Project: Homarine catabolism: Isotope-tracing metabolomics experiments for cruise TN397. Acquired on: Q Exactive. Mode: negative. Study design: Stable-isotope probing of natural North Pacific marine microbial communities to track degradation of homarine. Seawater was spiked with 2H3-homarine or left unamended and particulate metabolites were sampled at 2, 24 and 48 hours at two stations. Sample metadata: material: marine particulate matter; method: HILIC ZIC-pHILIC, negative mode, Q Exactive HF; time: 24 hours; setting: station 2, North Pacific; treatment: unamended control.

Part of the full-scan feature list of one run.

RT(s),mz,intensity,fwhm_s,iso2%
1452,61.0165,8.2e5,8,-
1453,111.0189,5.8e5,7,-
1454,61.9873,8.2e5,5,-
1454,107.0355,6.2e5,5,-
1454,101.0232,5.8e5,5,-
1455,80.9640,1.1e6,8,-
1456,76.9868,1.0e6,22,-
1456,113.0345,5.6e5,32,-
1457,122.0349,1.1e6,17,-
1457,136.0506,1.1e6,6,-
1457,107.0239,8.9e5,14,-
1457,82.0286,8.5e5,15,-
1457,99.0188,7.6e5,8,-
1457,108.0192,5.9e5,11,-
1457,121.0396,5.3e5,27,-
1458,61.9873,7.0e5,4,-
1460,96.9686,5.6e5,9,-
1460,76.9901,5.4e5,10,-
1460,101.0233,5.3e5,11,-
1461,111.0189,5.4e5,7,-
1463,76.9901,5.3e5,7,-
1464,96.9686,5.7e5,6,-
1465,80.9640,1.1e6,7,-
1466,108.0192,5.8e5,7,-
1466,65.0133,1.2e6,45,-
1466,125.0346,7.8e5,42,-
1466,97.0396,7.3e5,66,-
1466,96.0079,6.3e5,61,-
1467,111.0189,7.5e5,23,-
1467,134.0350,6.7e5,43,-
1468,61.0166,5.8e5,5,-
1471,82.0286,8.8e5,11,-
1471,108.0192,6.6e5,20,-
1475,80.9640,1.1e6,20,-
1476,132.9833,6.8e5,8,-
1478,101.0233,5.8e5,27,-
1479,94.9794,8.1e5,15,-
1483,61.0165,5.6e5,6,-
1489,80.9640,1.1e6,4,-
1489,76.9901,5.3e5,24,-
1490,106.0399,3.4e6,94,-
1490,136.0506,1.2e6,39,-
1490,75.0075,9.1e5,59,-
1490,83.0239,4.7e6,72,-
1490,68.0129,3.4e6,68,-
1490,109.0396,3.3e6,83,-
1490,91.0290,1.6e6,83,-
1490,98.0236,1.4e6,47,4
1490,122.0349,1.2e6,33,-
1490,65.0133,1.2e6,26,-
1490,86.0236,1.2e6,72,-
1490,92.0242,1.1e6,66,-
1490,95.0239,1.0e6,35,-
1490,107.0240,9.9e5,36,-
1490,74.0235,9.5e5,67,-
1490,99.0188,9.4e5,33,-
1490,82.0286,9.3e5,19,-
1490,125.0346,8.7e5,30,-
1490,61.9871,8.6e5,33,-
1490,148.0507,7.9e5,74,-
1490,134.0350,7.0e5,30,-
1490,111.0189,6.9e5,11,-
1490,69.0082,6.4e5,61,-
1490,96.0079,6.4e5,10,-
1490,113.0345,6.2e5,41,-
1490,66.0085,6.0e5,65,-
1490,65.9973,5.9e5,65,-
1490,121.0396,5.7e5,27,-
1490,110.0349,5.3e5,74,-
1490,93.0083,5.2e5,72,-
1491,108.0192,6.7e5,11,-
1494,80.9640,1.0e6,8,-
1494,95.0239,9.3e5,7,-
1494,99.0188,9.0e5,7,-
